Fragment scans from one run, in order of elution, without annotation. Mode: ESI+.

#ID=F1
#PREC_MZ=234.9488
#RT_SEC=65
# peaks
122.092 | 0.37
136.930 | 0.56
140.935 | 0.46
149.030 | 0.37
152.957 | 0.45
161.957 | 1.00
170.125 | 0.39
180.917 | 0.39
196.919 | 0.49
216.926 | 0.47

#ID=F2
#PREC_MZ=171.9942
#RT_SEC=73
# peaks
80.940 | 0.06
94.907 | 0.36
134.942 | 1.00
138.950 | 0.57
156.943 | 0.32
156.961 | 0.82
157.161 | 0.14

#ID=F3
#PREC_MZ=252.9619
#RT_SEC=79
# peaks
113.064 | 0.28
118.944 | 0.25
125.938 | 0.26
192.939 | 0.35
198.930 | 0.46
200.907 | 0.27
216.937 | 0.67
232.916 | 0.29
234.950 | 1.00
236.953 | 0.29

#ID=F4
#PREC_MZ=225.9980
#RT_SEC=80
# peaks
100.959 | 0.39
101.953 | 0.49
106.957 | 0.50
116.934 | 0.47
138.965 | 1.00
140.983 | 0.50
165.974 | 0.41
174.977 | 0.57
178.911 | 0.46
216.957 | 0.47

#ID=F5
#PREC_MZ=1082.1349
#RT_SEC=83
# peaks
129.843 | 0.20
144.081 | 0.26
145.084 | 0.24
157.081 | 0.42
161.105 | 1.00
162.112 | 0.23
164.089 | 0.25
676.640 | 0.13
761.582 | 0.26
945.022 | 0.28

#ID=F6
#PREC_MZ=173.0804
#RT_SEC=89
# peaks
98.959 | 0.39
116.940 | 0.45
120.954 | 0.48
134.940 | 0.49
135.005 | 0.33
136.971 | 0.45
138.954 | 0.72
156.960 | 1.00
156.979 | 0.44
170.949 | 0.31

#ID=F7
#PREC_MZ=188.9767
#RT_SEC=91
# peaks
116.932 | 1.00
117.956 | 0.31
118.970 | 0.46
122.960 | 0.39
127.942 | 0.40
128.960 | 0.48
130.961 | 0.46
140.966 | 0.42
154.941 | 0.46
163.148 | 0.37

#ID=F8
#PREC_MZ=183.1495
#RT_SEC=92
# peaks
98.963 | 0.35
100.931 | 0.25
102.935 | 0.29
116.973 | 0.35
120.954 | 1.00
125.095 | 0.32
136.947 | 0.41
138.963 | 0.26
142.980 | 0.32
157.950 | 0.38

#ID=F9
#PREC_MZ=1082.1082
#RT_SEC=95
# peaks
115.037 | 0.36
144.080 | 0.68
144.103 | 0.36
158.083 | 0.33
161.108 | 1.00
162.109 | 0.30
268.119 | 0.33
339.111 | 0.33
340.300 | 0.33
895.797 | 0.31

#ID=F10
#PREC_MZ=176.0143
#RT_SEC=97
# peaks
106.992 | 0.53
115.967 | 0.26
118.951 | 0.24
120.946 | 0.28
122.949 | 0.25
138.952 | 0.62
140.962 | 0.23
152.963 | 0.25
156.963 | 1.00
157.960 | 0.26

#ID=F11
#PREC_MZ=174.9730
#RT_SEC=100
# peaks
107.046 | 0.59
116.917 | 0.44
120.953 | 0.56
138.959 | 1.00
156.962 | 0.46
157.963 | 0.60
165.008 | 0.44
166.955 | 0.48
173.000 | 0.47
174.971 | 0.77

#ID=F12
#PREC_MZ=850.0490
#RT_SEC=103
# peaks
227.087 | 0.31
459.346 | 0.24
603.892 | 0.33
688.595 | 0.19
707.345 | 0.26
725.703 | 0.24
735.667 | 0.30
776.622 | 0.27
807.987 | 1.00
808.997 | 0.23

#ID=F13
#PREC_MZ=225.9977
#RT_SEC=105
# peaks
101.951 | 0.42
104.958 | 0.43
114.957 | 0.49
118.966 | 0.44
128.966 | 0.42
138.963 | 0.71
151.965 | 0.51
156.954 | 0.47
156.977 | 1.00
196.921 | 0.44

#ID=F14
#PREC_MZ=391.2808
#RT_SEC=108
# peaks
149.024 | 1.00
232.852 | 0.20
234.919 | 0.32
235.205 | 0.25
284.893 | 0.22
315.237 | 0.29
324.033 | 0.24
332.362 | 0.21
337.263 | 0.23
343.030 | 0.26

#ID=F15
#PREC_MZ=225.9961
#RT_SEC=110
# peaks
98.965 | 0.30
101.953 | 0.23
104.058 | 0.24
116.981 | 0.30
117.026 | 0.23
128.963 | 0.23
138.962 | 1.00
148.950 | 0.24
155.916 | 0.26
200.947 | 0.27

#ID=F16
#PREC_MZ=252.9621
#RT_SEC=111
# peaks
116.938 | 0.27
158.930 | 0.34
164.919 | 0.31
196.913 | 0.30
198.929 | 0.79
216.939 | 0.64
216.961 | 0.38
226.015 | 0.36
234.951 | 1.00
235.938 | 0.31

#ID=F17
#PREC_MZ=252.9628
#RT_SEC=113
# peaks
105.070 | 0.28
159.053 | 0.29
184.927 | 0.30
198.920 | 0.67
199.921 | 0.32
216.934 | 0.47
217.939 | 0.29
218.891 | 0.28
234.897 | 0.35
234.951 | 1.00

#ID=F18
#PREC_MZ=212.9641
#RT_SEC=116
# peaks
120.954 | 0.23
128.989 | 0.21
133.932 | 0.26
133.978 | 0.30
136.075 | 0.24
138.962 | 1.00
150.958 | 0.29
156.057 | 0.27
168.977 | 0.24
176.979 | 0.34

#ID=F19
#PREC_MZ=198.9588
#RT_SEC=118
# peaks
116.927 | 0.29
116.949 | 0.29
120.955 | 0.31
122.037 | 0.36
138.954 | 0.59
150.958 | 0.30
152.955 | 0.29
156.962 | 1.00
158.975 | 0.39
174.976 | 0.34

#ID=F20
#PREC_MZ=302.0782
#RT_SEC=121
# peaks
136.063 | 1.00
175.014 | 0.40
192.881 | 0.31
194.915 | 0.42
198.957 | 0.48
203.920 | 0.49
205.013 | 0.43
206.904 | 0.23
217.896 | 0.47
284.873 | 0.25

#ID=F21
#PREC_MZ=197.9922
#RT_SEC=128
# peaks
91.058 | 0.34
106.994 | 0.30
116.934 | 0.36
133.042 | 0.34
138.952 | 0.72
140.962 | 0.38
156.967 | 0.52
159.106 | 0.38
162.940 | 0.31
174.974 | 1.00

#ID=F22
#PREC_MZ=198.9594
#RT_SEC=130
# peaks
96.862 | 0.36
110.977 | 0.32
116.975 | 0.31
120.955 | 0.48
125.002 | 0.40
138.953 | 0.41
156.962 | 1.00
158.969 | 0.55
174.974 | 0.38
198.960 | 0.33

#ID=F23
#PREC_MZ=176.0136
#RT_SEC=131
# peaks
71.941 | 0.34
97.062 | 0.44
111.912 | 0.29
116.973 | 0.31
120.078 | 0.34
120.956 | 0.30
133.978 | 0.43
138.956 | 1.00
140.964 | 0.38
156.961 | 0.98

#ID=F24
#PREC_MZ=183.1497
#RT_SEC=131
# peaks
88.953 | 0.50
98.962 | 1.00
107.052 | 0.36
107.962 | 0.51
112.959 | 0.43
115.967 | 0.49
120.949 | 0.36
126.970 | 0.86
142.984 | 0.56
156.975 | 0.36

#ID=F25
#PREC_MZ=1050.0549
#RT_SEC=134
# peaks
126.049 | 0.20
129.051 | 1.00
131.059 | 0.30
135.053 | 0.30
879.456 | 0.35
943.970 | 0.26
944.050 | 0.23
979.005 | 0.24
1002.641 | 0.24
1017.462 | 0.28

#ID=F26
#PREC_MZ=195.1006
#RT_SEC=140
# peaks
89.969 | 0.67
107.087 | 0.44
138.958 | 0.44
148.911 | 0.15
148.952 | 0.52
151.938 | 0.31
156.961 | 1.00
170.967 | 0.34
174.975 | 0.83

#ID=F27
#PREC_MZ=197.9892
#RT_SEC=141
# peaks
72.071 | 0.41
105.947 | 0.40
122.952 | 0.34
128.062 | 0.47
134.942 | 0.56
138.954 | 0.59
154.985 | 0.36
156.963 | 0.57
166.955 | 0.36
174.971 | 1.00

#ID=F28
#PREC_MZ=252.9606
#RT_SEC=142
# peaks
99.984 | 0.32
120.949 | 0.30
156.975 | 0.29
183.916 | 0.27
198.932 | 1.00
199.926 | 0.79
216.945 | 0.65
234.956 | 0.73
235.942 | 0.47
236.941 | 0.43

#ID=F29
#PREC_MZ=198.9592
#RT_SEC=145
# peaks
106.068 | 0.35
121.960 | 0.34
123.960 | 0.47
138.955 | 0.61
141.918 | 0.37
152.958 | 0.36
154.122 | 0.34
156.963 | 0.64
174.971 | 1.00
176.975 | 0.46

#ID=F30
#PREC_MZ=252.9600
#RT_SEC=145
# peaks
112.083 | 0.45
121.105 | 0.52
156.971 | 0.42
197.895 | 0.58
198.929 | 0.78
200.926 | 0.86
216.938 | 0.52
234.952 | 1.00
236.952 | 0.77
252.956 | 0.60

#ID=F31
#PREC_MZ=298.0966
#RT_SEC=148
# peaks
87.037 | 0.21
119.034 | 0.22
135.037 | 0.23
136.063 | 1.00
137.066 | 0.31
189.097 | 0.22
206.987 | 0.23
212.925 | 0.23
234.909 | 0.23
273.925 | 0.24

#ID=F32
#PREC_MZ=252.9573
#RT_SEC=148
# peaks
105.068 | 0.50
123.117 | 0.38
131.082 | 0.33
198.928 | 0.50
204.919 | 0.44
216.938 | 0.81
218.937 | 0.36
234.948 | 1.00
235.953 | 0.40
236.970 | 0.36

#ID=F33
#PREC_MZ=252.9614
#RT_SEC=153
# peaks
96.064 | 0.44
116.927 | 0.28
198.932 | 1.00
199.929 | 0.29
216.936 | 0.61
218.943 | 0.30
230.072 | 0.39
232.976 | 0.31
234.953 | 0.62
235.964 | 0.34

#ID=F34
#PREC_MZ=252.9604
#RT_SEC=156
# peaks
115.963 | 0.27
165.974 | 0.30
185.908 | 0.30
195.021 | 0.29
198.932 | 0.46
211.079 | 0.31
216.940 | 1.00
217.923 | 0.30
221.928 | 0.32
234.955 | 0.36

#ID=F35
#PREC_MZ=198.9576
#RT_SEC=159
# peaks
105.037 | 0.53
105.088 | 0.65
116.980 | 0.46
138.954 | 0.43
138.979 | 0.65
139.971 | 0.50
156.963 | 0.67
170.016 | 0.42
174.980 | 1.00
179.055 | 0.42

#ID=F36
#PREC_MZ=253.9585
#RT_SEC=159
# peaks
155.918 | 0.51
183.935 | 0.46
184.970 | 0.42
187.104 | 0.44
198.927 | 1.00
199.932 | 0.45
200.924 | 0.72
216.930 | 0.94
216.951 | 0.99
234.948 | 0.79

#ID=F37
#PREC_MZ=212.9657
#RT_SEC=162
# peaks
96.946 | 0.33
120.971 | 0.33
122.947 | 0.35
130.933 | 0.37
148.959 | 0.32
156.974 | 1.00
174.978 | 0.50
176.984 | 0.43
182.978 | 0.35
200.955 | 0.46

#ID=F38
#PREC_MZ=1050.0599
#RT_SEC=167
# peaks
62.947 | 0.55
129.051 | 1.00
133.985 | 0.36
399.210 | 0.36
817.662 | 0.39
833.578 | 0.28
845.266 | 0.26
860.028 | 0.34
926.496 | 0.23
944.021 | 0.34

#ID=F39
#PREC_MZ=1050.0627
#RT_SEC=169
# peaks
129.054 | 1.00
130.055 | 0.24
318.145 | 0.26
681.692 | 0.30
827.143 | 0.24
939.500 | 0.21
944.005 | 0.18
958.728 | 0.28
1005.933 | 0.14
1006.003 | 0.18

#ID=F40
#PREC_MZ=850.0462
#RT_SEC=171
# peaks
173.079 | 0.53
267.110 | 0.46
354.121 | 0.63
468.843 | 0.30
677.691 | 0.35
682.784 | 0.34
741.774 | 0.61
749.595 | 0.59
807.982 | 1.00
850.058 | 0.41

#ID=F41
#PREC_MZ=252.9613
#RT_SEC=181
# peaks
115.972 | 0.44
133.918 | 0.30
143.950 | 0.33
148.943 | 0.26
198.927 | 0.36
199.928 | 0.28
212.939 | 0.44
216.942 | 0.52
234.949 | 1.00
245.006 | 0.32

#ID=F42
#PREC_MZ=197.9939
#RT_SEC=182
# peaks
106.996 | 0.36
120.954 | 0.51
121.065 | 0.27
128.033 | 0.35
128.942 | 0.29
138.952 | 0.58
156.961 | 0.31
174.973 | 1.00
175.021 | 0.26
176.978 | 0.23

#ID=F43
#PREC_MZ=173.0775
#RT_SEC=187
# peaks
88.015 | 0.27
92.950 | 0.27
116.930 | 0.24
117.930 | 0.30
118.924 | 0.19
120.951 | 0.20
134.940 | 0.22
138.952 | 1.00
152.955 | 0.18
156.964 | 0.24

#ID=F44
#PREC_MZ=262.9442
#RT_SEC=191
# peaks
136.982 | 0.41
147.112 | 0.37
155.921 | 0.47
158.970 | 0.40
167.889 | 0.41
196.941 | 0.48
202.924 | 0.37
216.948 | 0.41
226.925 | 0.37
234.948 | 1.00

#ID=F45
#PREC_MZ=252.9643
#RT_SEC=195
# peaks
130.997 | 0.47
156.976 | 0.37
180.920 | 0.43
183.954 | 0.37
198.927 | 0.54
200.947 | 0.39
218.929 | 0.48
231.926 | 0.55
234.955 | 1.00
252.961 | 0.46

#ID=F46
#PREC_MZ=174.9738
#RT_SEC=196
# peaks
118.929 | 0.19
120.951 | 0.21
120.971 | 0.24
122.945 | 0.19
138.952 | 0.33
138.974 | 0.22
156.961 | 0.21
157.959 | 0.20
158.970 | 0.22
174.972 | 1.00

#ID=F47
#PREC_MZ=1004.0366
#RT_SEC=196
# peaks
111.059 | 0.44
118.979 | 0.47
266.151 | 0.37
676.713 | 0.48
777.216 | 0.74
806.698 | 0.41
822.713 | 0.36
879.875 | 0.38
944.007 | 1.00
944.979 | 0.33

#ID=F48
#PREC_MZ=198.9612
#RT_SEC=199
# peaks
99.083 | 0.58
106.990 | 0.38
116.935 | 0.43
138.956 | 0.45
140.013 | 0.48
140.957 | 0.36
156.963 | 1.00
158.973 | 0.36
174.970 | 0.67
179.018 | 0.37

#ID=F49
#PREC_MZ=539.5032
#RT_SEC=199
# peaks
149.047 | 0.43
168.979 | 0.43
249.113 | 0.40
390.832 | 0.55
395.489 | 1.00
428.856 | 0.49
442.463 | 0.50
443.996 | 0.56
451.497 | 0.46
466.841 | 0.43

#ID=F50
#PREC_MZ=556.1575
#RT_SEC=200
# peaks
136.063 | 1.00
137.071 | 0.50
409.826 | 0.40
412.849 | 0.46
428.846 | 0.40
430.058 | 0.52
465.762 | 0.42
480.682 | 0.47
484.258 | 0.43
492.880 | 0.58

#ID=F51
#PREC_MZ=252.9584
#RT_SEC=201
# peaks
176.003 | 0.49
189.932 | 0.38
197.117 | 0.45
198.928 | 1.00
200.917 | 0.40
213.078 | 0.40
216.938 | 0.90
234.951 | 0.53
235.947 | 0.38
240.074 | 0.44

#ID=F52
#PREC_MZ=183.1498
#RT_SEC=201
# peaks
96.942 | 0.62
106.965 | 0.68
113.075 | 0.56
113.964 | 0.58
116.934 | 0.56
116.974 | 0.94
118.992 | 0.53
140.973 | 0.56
142.987 | 1.00
156.976 | 0.94

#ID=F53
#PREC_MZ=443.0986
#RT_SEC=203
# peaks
127.050 | 0.48
136.064 | 0.67
137.064 | 0.63
152.058 | 1.00
153.054 | 0.38
307.273 | 0.41
336.354 | 0.49
381.819 | 0.45
400.872 | 0.44
436.817 | 0.38

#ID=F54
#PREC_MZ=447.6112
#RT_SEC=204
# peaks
133.090 | 0.46
136.060 | 1.00
152.056 | 0.36
158.045 | 0.38
174.047 | 0.46
216.108 | 0.38
328.006 | 0.37
354.140 | 0.39
354.871 | 0.41
386.006 | 0.40

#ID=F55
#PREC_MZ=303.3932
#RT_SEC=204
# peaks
99.041 | 0.43
101.061 | 0.37
130.106 | 0.41
136.061 | 1.00
138.934 | 0.38
139.099 | 0.52
152.065 | 0.41
174.091 | 0.39
214.117 | 0.44
274.901 | 0.36

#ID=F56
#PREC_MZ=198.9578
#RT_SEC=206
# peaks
113.964 | 0.44
120.938 | 0.39
138.955 | 1.00
138.961 | 1.00
140.961 | 0.57
156.962 | 0.79
158.971 | 0.53
174.968 | 0.48
174.986 | 0.49
176.980 | 0.64

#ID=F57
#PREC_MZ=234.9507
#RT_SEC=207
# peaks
104.956 | 0.47
117.076 | 0.52
125.922 | 0.49
130.015 | 0.59
130.940 | 0.50
168.977 | 0.55
169.941 | 0.47
185.905 | 0.52
208.911 | 0.47
216.943 | 1.00

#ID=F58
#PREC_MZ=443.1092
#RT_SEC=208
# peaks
112.049 | 0.21
136.061 | 0.61
137.065 | 0.20
152.058 | 1.00
153.060 | 0.27
290.056 | 0.12
355.351 | 0.14
356.906 | 0.16
367.417 | 0.12
421.043 | 0.13

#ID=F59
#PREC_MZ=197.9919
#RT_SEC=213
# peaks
98.963 | 0.29
116.979 | 0.32
120.952 | 0.47
124.044 | 0.33
128.944 | 0.28
138.948 | 0.41
138.966 | 0.39
156.969 | 1.00
157.961 | 0.64
174.982 | 0.47

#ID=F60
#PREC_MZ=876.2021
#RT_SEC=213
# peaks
152.053 | 0.37
174.039 | 0.38
262.953 | 0.47
403.025 | 0.40
529.141 | 0.45
567.099 | 0.43
627.118 | 1.00
652.674 | 0.49
733.531 | 0.40
757.408 | 0.38

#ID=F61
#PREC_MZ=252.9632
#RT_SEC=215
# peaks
115.054 | 0.47
117.937 | 0.39
149.908 | 0.43
156.936 | 0.42
179.919 | 0.39
180.927 | 0.41
198.933 | 0.81
216.938 | 0.70
232.940 | 0.44
234.949 | 1.00

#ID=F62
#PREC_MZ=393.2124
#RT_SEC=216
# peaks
120.078 | 0.31
149.023 | 0.27
150.038 | 0.31
158.090 | 0.27
197.056 | 0.28
242.086 | 0.33
298.857 | 0.30
331.934 | 0.29
354.890 | 0.29
393.208 | 1.00

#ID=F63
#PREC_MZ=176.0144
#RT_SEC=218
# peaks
88.956 | 0.36
92.905 | 0.34
120.954 | 0.40
124.973 | 0.37
129.105 | 0.48
140.959 | 0.37
144.043 | 0.32
156.960 | 1.00
157.958 | 0.31
158.118 | 0.33

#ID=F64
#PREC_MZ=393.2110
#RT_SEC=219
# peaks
117.057 | 0.34
134.947 | 0.43
149.026 | 1.00
194.014 | 0.30
196.020 | 0.32
238.001 | 0.36
273.142 | 0.31
288.841 | 0.30
302.000 | 0.31
393.206 | 0.70

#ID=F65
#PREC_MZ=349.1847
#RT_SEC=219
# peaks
65.939 | 0.29
176.958 | 0.36
178.925 | 0.25
189.034 | 0.22
230.157 | 0.23
255.131 | 0.23
292.067 | 0.22
321.169 | 0.30
324.915 | 0.25
349.185 | 1.00

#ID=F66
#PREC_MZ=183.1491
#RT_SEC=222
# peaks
88.952 | 0.59
101.947 | 0.57
106.963 | 0.52
115.969 | 0.60
116.970 | 0.76
133.978 | 0.53
134.944 | 1.00
155.896 | 0.48
166.125 | 0.53
170.968 | 0.51

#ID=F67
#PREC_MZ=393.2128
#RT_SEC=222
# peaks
132.075 | 0.10
149.025 | 0.20
158.028 | 0.11
229.134 | 0.11
244.097 | 0.10
321.358 | 0.12
326.894 | 0.10
330.188 | 0.12
359.936 | 0.10
393.211 | 1.00

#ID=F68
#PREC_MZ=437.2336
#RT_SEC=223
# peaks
107.962 | 0.51
120.083 | 1.00
141.099 | 0.59
246.135 | 0.51
360.396 | 0.64
368.890 | 0.65
380.867 | 0.57
386.070 | 0.55
400.974 | 0.55
437.235 | 0.84

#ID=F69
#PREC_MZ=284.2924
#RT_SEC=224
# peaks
121.089 | 0.39
156.906 | 0.60
176.923 | 0.39
199.131 | 0.44
200.927 | 0.48
212.928 | 1.00
213.934 | 0.56
222.946 | 0.51
234.952 | 0.43
271.916 | 0.46

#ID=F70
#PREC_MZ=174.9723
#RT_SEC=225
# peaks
105.090 | 0.25
122.949 | 0.25
124.004 | 0.31
134.077 | 0.27
138.953 | 1.00
140.962 | 0.29
150.956 | 0.28
156.965 | 0.86
158.969 | 0.68
174.975 | 0.48

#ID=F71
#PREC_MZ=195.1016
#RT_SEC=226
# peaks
116.932 | 0.41
123.049 | 0.40
126.014 | 0.43
134.940 | 1.00
138.950 | 0.33
138.965 | 0.35
156.960 | 0.74
160.099 | 0.36
161.952 | 0.38
174.973 | 0.43

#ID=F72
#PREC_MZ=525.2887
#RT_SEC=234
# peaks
89.063 | 0.10
159.085 | 0.08
184.089 | 0.08
259.139 | 0.09
376.861 | 0.08
385.167 | 0.08
437.237 | 0.09
465.818 | 0.13
492.920 | 0.08
525.288 | 1.00

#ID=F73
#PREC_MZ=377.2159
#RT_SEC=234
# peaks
171.027 | 0.20
206.134 | 0.23
215.164 | 0.21
297.359 | 0.23
305.903 | 0.20
317.169 | 0.20
334.374 | 0.21
338.844 | 0.20
375.282 | 0.20
377.214 | 1.00

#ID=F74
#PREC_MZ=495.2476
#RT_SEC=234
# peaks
208.114 | 0.35
227.066 | 0.33
281.116 | 0.33
283.018 | 0.38
302.034 | 0.36
408.779 | 0.38
418.327 | 0.38
435.827 | 0.41
437.241 | 0.33
495.241 | 1.00

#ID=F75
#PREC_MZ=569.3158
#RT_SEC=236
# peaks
129.100 | 0.22
216.126 | 0.21
427.759 | 0.24
430.765 | 0.22
437.241 | 0.22
441.421 | 0.26
482.958 | 0.24
486.860 | 0.24
567.285 | 0.21
569.315 | 1.00

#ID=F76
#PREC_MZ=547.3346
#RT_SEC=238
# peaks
95.010 | 0.46
113.968 | 0.30
133.086 | 1.00
202.216 | 0.27
351.872 | 0.39
369.912 | 0.30
381.913 | 0.30
388.883 | 0.30
416.814 | 0.28
545.233 | 0.34

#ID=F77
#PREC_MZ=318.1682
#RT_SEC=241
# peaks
126.025 | 0.54
136.915 | 0.52
154.930 | 0.51
189.913 | 0.53
205.134 | 1.00
212.124 | 0.54
240.136 | 0.54
291.094 | 0.50
315.661 | 0.54
316.192 | 0.96

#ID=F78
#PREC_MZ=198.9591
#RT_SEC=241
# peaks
53.065 | 0.36
116.934 | 0.39
130.097 | 0.33
138.965 | 0.58
174.987 | 1.00
175.982 | 0.39
176.990 | 0.44
178.927 | 0.35
192.984 | 0.48
196.935 | 0.34

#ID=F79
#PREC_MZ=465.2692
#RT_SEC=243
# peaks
220.111 | 0.20
229.151 | 0.26
315.908 | 0.23
369.655 | 0.21
388.196 | 0.20
389.012 | 0.21
400.332 | 0.25
412.283 | 0.23
465.262 | 0.34
465.270 | 1.00

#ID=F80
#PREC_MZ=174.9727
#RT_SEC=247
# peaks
97.966 | 0.32
116.973 | 0.35
120.960 | 0.48
138.952 | 0.37
140.959 | 0.81
142.984 | 0.35
156.965 | 1.00
160.104 | 0.43
168.925 | 0.32
168.972 | 0.33

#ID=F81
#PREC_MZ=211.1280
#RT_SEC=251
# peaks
121.985 | 0.83
156.120 | 0.85
158.058 | 0.85
166.958 | 0.85
175.112 | 1.00
176.064 | 0.81
176.976 | 0.81
178.092 | 0.87
179.053 | 0.98
186.961 | 0.91

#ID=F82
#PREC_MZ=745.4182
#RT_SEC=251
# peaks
219.138 | 0.28
294.169 | 0.47
371.947 | 0.43
426.241 | 0.44
510.201 | 0.35
567.147 | 0.38
585.224 | 0.28
596.822 | 0.32
611.709 | 0.33
745.423 | 1.00

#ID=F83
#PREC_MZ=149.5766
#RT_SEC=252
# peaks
105.068 | 0.35
110.010 | 0.44
113.012 | 0.59
122.020 | 0.55
124.062 | 0.40
126.023 | 0.37
129.021 | 0.46
134.095 | 1.00
135.107 | 0.37

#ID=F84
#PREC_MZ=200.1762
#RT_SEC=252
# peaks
121.947 | 0.54
122.066 | 0.54
123.951 | 0.63
132.084 | 0.51
133.076 | 0.55
140.965 | 0.55
156.967 | 1.00
160.986 | 0.58
174.986 | 0.54
176.979 | 0.75

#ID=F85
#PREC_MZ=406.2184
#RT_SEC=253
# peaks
133.089 | 0.10
144.078 | 0.17
171.064 | 0.10
205.128 | 0.14
249.104 | 0.10
284.077 | 0.10
301.131 | 0.18
355.426 | 0.10
360.210 | 0.26
406.217 | 1.00

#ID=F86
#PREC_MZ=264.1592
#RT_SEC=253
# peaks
134.942 | 0.35
137.081 | 0.40
150.090 | 1.00
165.065 | 0.35
176.910 | 0.38
181.076 | 0.74
194.078 | 0.55
200.995 | 0.42
212.138 | 0.39
264.162 | 0.83

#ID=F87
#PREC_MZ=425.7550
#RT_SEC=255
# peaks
124.080 | 0.47
144.076 | 1.00
159.115 | 0.53
186.106 | 0.76
188.104 | 0.64
199.097 | 0.54
344.181 | 0.50
345.363 | 0.49
379.160 | 0.61
410.866 | 0.48

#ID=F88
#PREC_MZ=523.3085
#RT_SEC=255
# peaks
127.034 | 0.26
317.087 | 0.21
375.387 | 0.22
387.455 | 0.20
451.945 | 0.25
460.477 | 0.20
477.836 | 0.21
507.507 | 0.23
521.295 | 0.25
523.306 | 1.00

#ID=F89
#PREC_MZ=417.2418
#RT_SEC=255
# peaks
133.085 | 1.00
144.074 | 0.48
146.092 | 0.52
177.113 | 0.75
195.124 | 0.52
237.025 | 0.52
283.829 | 0.46
315.159 | 0.54
358.102 | 0.47
372.919 | 0.61

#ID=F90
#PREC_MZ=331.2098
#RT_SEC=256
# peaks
113.022 | 0.16
125.017 | 0.15
143.082 | 0.15
184.121 | 0.15
203.046 | 0.15
223.193 | 0.17
236.878 | 0.15
280.903 | 0.16
301.910 | 0.16
331.209 | 1.00

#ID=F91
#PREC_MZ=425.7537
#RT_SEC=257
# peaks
117.091 | 0.52
124.080 | 0.54
133.085 | 1.00
144.079 | 0.53
166.089 | 0.53
195.119 | 0.57
310.140 | 0.57
361.065 | 0.51
392.214 | 0.55
396.237 | 0.52

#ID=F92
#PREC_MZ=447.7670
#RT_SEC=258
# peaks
113.062 | 0.58
133.085 | 0.66
144.075 | 1.00
155.097 | 0.66
361.395 | 0.67
367.191 | 0.62
389.837 | 0.59
414.700 | 0.58
417.830 | 0.57
426.833 | 0.59

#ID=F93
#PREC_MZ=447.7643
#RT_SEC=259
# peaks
124.082 | 0.73
136.066 | 0.48
138.934 | 0.49
144.074 | 1.00
156.120 | 0.51
166.087 | 0.50
180.047 | 0.47
228.027 | 0.48
239.049 | 0.58
273.974 | 0.51

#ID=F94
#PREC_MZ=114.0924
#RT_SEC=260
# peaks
90.096 | 0.05
114.093 | 1.00

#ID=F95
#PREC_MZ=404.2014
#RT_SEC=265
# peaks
113.020 | 0.18
115.056 | 0.19
195.110 | 0.19
203.065 | 0.19
245.077 | 0.22
248.112 | 0.27
301.135 | 1.00
303.152 | 0.29
306.861 | 0.20
373.100 | 0.21

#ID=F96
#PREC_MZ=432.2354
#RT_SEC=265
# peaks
58.948 | 0.43
173.079 | 0.41
215.885 | 0.36
233.089 | 0.39
265.946 | 0.38
287.118 | 0.38
315.157 | 0.49
327.154 | 0.79
329.166 | 1.00
345.164 | 0.37

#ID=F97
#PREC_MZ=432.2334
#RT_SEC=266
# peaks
102.068 | 0.42
168.111 | 0.49
194.083 | 0.44
221.140 | 0.53
264.161 | 0.54
285.145 | 0.43
328.158 | 0.73
329.165 | 1.00
330.167 | 0.51
386.230 | 0.77

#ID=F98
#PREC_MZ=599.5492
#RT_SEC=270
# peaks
140.145 | 0.24
197.081 | 0.20
310.067 | 0.19
457.233 | 0.19
460.412 | 0.31
473.267 | 0.20
474.090 | 0.22
583.569 | 0.21
597.192 | 0.19
599.545 | 1.00

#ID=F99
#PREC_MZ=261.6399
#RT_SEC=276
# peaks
98.979 | 0.59
132.991 | 0.54
133.983 | 0.52
136.924 | 0.65
141.070 | 0.49
195.970 | 0.66
221.072 | 0.51
224.960 | 0.51
238.886 | 0.47
244.934 | 1.00

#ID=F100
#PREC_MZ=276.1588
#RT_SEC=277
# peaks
124.040 | 0.41
124.073 | 0.42
137.083 | 0.39
145.070 | 0.36
180.062 | 1.00
180.105 | 0.51
189.089 | 0.40
203.940 | 0.52
216.943 | 0.60
276.159 | 0.66

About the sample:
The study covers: Acropora, Porites
Mass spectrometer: maXis
Sample: method: maXis qTOF positive mode; material: coral or algae tissue disc; extract: 70% methanol; setting: Malden island; transect sample: A
Dataset: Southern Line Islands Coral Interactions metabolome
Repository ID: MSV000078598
